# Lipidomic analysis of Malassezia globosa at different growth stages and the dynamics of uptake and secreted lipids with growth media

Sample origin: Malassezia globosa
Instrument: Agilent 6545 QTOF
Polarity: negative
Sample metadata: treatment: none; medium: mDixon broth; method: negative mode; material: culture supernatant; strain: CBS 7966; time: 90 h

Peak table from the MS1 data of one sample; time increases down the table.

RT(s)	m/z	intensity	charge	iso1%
1399	224.029	1.5e3	-	-
1399	225.026	9.6e2	-	-
1400	461.329	1.5e3	-	-
1400	203.016	1.2e3	-	-
1400	418.326	2.2e3	1	23
1400	264.055	1.4e3	-	-
1400	241.057	9.8e2	-	-
1400	399.312	1.6e3	-	-
1401	543.317	1.4e3	1	39
1401	414.326	1.0e3	-	-
1401	412.313	1.4e3	-	-
1401	272.985	1.2e3	-	-
1401	527.449	2.0e3	-	-
1401	414.312	1.3e3	-	-
1401	149.008	1.0e3	-	-
1402	415.308	1.8e3	-	-
1403	769.622	1.3e3	-	-
1403	157.014	1.3e3	-	-
1404	104.997	2.1e3	-	-
1405	1863.406	1.7e3	1	126
1406	1749.414	2.4e3	1	139
1406	163.003	9.7e2	-	-
1406	1869.405	9.3e2	1	63
1407	142.924	1.0e3	-	-
1407	1868.405	1.4e3	-	-
1411	415.315	1.8e3	-	-
1412	573.310	1.3e3	-	-
1413	530.321	1.3e3	-	-
1413	339.328	1.1e3	-	-
1414	162.007	9.2e2	-	-
1414	265.149	1.5e3	-	-
1415	559.318	1.2e3	1	58
1416	335.012	9.7e2	-	-
1417	713.622	1.0e3	-	-
1417	116.928	1.6e3	-	-
1417	207.011	1.1e3	-	-
1418	128.999	1.5e3	-	-
1418	146.012	1.0e3	-	-
1418	248.961	9.8e2	-	-
1419	415.308	1.9e3	-	-
1419	756.628	9.3e2	-	-
1419	415.321	1.6e3	-	-
1420	559.313	1.2e3	-	-
1421	139.007	1.7e3	-	-
1421	218.929	1.4e3	-	-
1421	414.311	1.1e3	-	-
1422	516.325	1.9e3	-	-
1422	157.011	1.2e3	-	-
1422	513.328	1.1e3	-	-
1422	490.316	1.1e3	-	-
1422	174.007	1.5e3	-	-
1422	462.314	1.3e3	-	-
1423	542.320	1.1e3	-	-
1423	312.173	1.0e3	-	-
1423	514.326	2.3e3	-	-
1423	414.329	9.4e2	-	-
1424	559.331	9.9e2	-	-
1424	415.313	1.5e3	-	-
1425	501.306	9.1e2	-	-
1425	559.312	9.6e2	-	-
1426	174.956	9.3e2	-	-
1426	558.317	9.7e2	-	-
1426	471.332	9.2e2	-	-
1426	415.322	2.0e3	-	-
1426	487.364	1.8e3	1	34
1427	133.010	1.6e3	-	-
1427	502.365	1.4e3	-	-
1427	136.892	1.1e3	-	-
1427	428.272	2.3e3	-	-
1427	418.324	1.5e3	-	-
1427	462.331	9.4e2	-	-
1427	430.272	2.2e3	-	-
1427	1751.411	1.8e3	1	109
1427	275.057	1.6e3	-	-
1427	274.060	1.6e3	-	-
1427	157.015	1.4e3	-	-
1427	490.325	9.7e2	-	-
1427	528.321	9.6e2	-	-
1428	415.308	2.2e3	-	-
1428	289.058	1.9e3	-	-
1428	313.219	1.6e3	-	-
1428	265.052	1.6e3	-	-
1428	277.054	1.3e3	-	-
1428	190.004	1.2e3	-	-
1428	272.984	1.1e3	-	-
1428	1676.392	9.2e2	-	-
1428	173.061	1.2e3	-	-
1428	203.016	1.2e3	-	-
1428	172.064	1.1e3	-	-
1428	305.048	2.0e3	-	-
1428	713.623	1.5e3	-	-
1428	165.001	1.1e3	-	-
1428	399.295	1.1e3	-	-
1428	1749.410	1.1e3	1	144
1429	149.009	1.9e3	-	-
1429	104.021	1.5e3	-	-
1429	319.100	1.5e3	-	-
1429	607.460	1.2e3	-	-
1429	1678.392	1.2e3	1	72
1429	264.055	1.2e3	-	-
